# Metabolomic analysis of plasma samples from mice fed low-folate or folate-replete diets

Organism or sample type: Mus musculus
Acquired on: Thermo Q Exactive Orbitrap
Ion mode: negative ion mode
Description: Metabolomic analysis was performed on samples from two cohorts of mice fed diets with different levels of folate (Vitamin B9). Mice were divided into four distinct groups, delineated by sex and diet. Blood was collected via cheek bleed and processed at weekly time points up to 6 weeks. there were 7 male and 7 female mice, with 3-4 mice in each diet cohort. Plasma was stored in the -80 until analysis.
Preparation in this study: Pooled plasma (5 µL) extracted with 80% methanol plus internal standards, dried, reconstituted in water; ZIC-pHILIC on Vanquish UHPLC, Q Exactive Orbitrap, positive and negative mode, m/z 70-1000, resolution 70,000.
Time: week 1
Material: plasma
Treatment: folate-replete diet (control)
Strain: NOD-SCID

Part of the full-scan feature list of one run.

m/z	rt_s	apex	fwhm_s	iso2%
154.948	954	1.2e6	16	-
172.958	959	2.7e6	5	-
154.948	959	1.3e6	5	-
172.958	969	2.7e6	21	-
94.981	974	3.5e6	27	-
172.958	989	2.8e6	17	-
232.925	989	7.4e5	157	-
166.055	993	1.3e6	75	-
94.981	997	3.5e6	12	-
154.948	1005	1.5e6	62	-
94.981	1006	3.5e6	7	-
94.981	1015	3.4e6	19	-
154.948	1024	1.3e6	7	-
94.981	1038	3.4e6	45	-
172.958	1038	2.4e6	25	-
154.948	1038	1.2e6	25	-
162.961	1055	1.2e6	11	-
166.055	1055	1.2e6	16	-
184.968	1061	7.9e5	5	-
166.958	1061	6.1e5	4	-
91.022	1061	5.9e5	87	-
230.936	1071	1.3e6	22	-
80.012	1071	9.4e5	12	-
228.928	1072	1.3e6	6	-
204.971	1072	1.0e6	23	-
310.936	1072	6.3e5	20	-
145.984	1073	1.0e6	22	-
652.792	1073	1.0e6	15	-
162.960	1075	7.9e7	23	1
334.897	1075	4.8e7	18	2
400.869	1075	4.7e7	18	2
294.904	1075	4.5e7	18	-
122.968	1075	3.8e7	24	1
440.861	1075	2.1e7	17	3
268.925	1075	1.5e7	21	2
347.887	1075	1.4e7	17	-
367.883	1075	1.2e7	15	-
506.833	1075	1.2e7	17	3
312.915	1075	1.0e7	21	2
612.800	1075	1.0e7	15	3
100.986	1075	9.0e6	30	-
824.730	1075	6.9e6	15	-
546.825	1075	6.2e6	17	4
166.958	1075	5.6e6	23	-
718.765	1075	3.3e6	16	4
930.695	1075	2.8e6	15	6
96.988	1075	2.4e6	21	-
665.781	1075	1.9e6	14	-
632.796	1075	1.6e6	15	-
685.779	1075	1.5e6	14	-
579.812	1075	1.5e6	13	-
314.901	1075	1.5e6	14	-
771.749	1075	1.4e6	15	-
738.761	1075	1.4e6	16	-
246.943	1075	1.2e6	21	-
453.851	1075	1.1e6	15	-
368.385	1075	1.1e6	14	-
791.745	1075	1.0e6	16	-
270.943	1075	1.0e6	18	-
144.976	1075	1.0e6	23	-
844.728	1075	9.1e5	15	-
82.975	1075	7.8e5	21	-
908.713	1075	5.5e5	14	-
877.714	1075	5.5e5	21	-
864.724	1075	5.2e5	16	-
228.932	1076	8.7e7	22	-
188.940	1076	4.4e7	22	2
206.950	1076	1.3e7	23	2
140.978	1076	1.3e7	27	-
559.816	1076	1.8e6	16	-
348.388	1076	1.3e6	16	-
272.922	1076	1.3e6	22	-
401.371	1076	1.2e6	15	-
484.851	1076	6.7e5	17	-
526.829	1076	6.3e5	12	-
758.759	1076	5.2e5	15	-
202.953	1077	1.5e6	22	-
162.968	1077	5.5e5	23	-
296.908	1078	7.5e5	17	-
184.968	1079	4.4e6	28	-
89.025	1088	5.4e5	16	-
318.923	1092	9.4e5	12	-
384.895	1092	8.4e5	13	-
212.959	1093	2.1e6	14	2
278.930	1093	8.3e5	13	-
146.987	1094	2.2e6	15	-
350.871	1095	1.2e6	13	7
416.843	1095	9.9e5	12	8
244.906	1097	3.2e6	14	8
310.878	1097	1.9e6	13	6
95.986	1097	6.0e5	5	-
94.981	1098	3.3e6	26	-
204.914	1099	5.0e6	15	8
178.934	1099	1.6e6	15	7
366.845	1100	6.7e5	14	13
138.942	1101	2.8e6	17	7
260.880	1101	1.6e6	14	15
326.852	1101	1.0e6	14	14
156.952	1101	9.2e5	13	-
182.932	1103	8.0e5	19	7
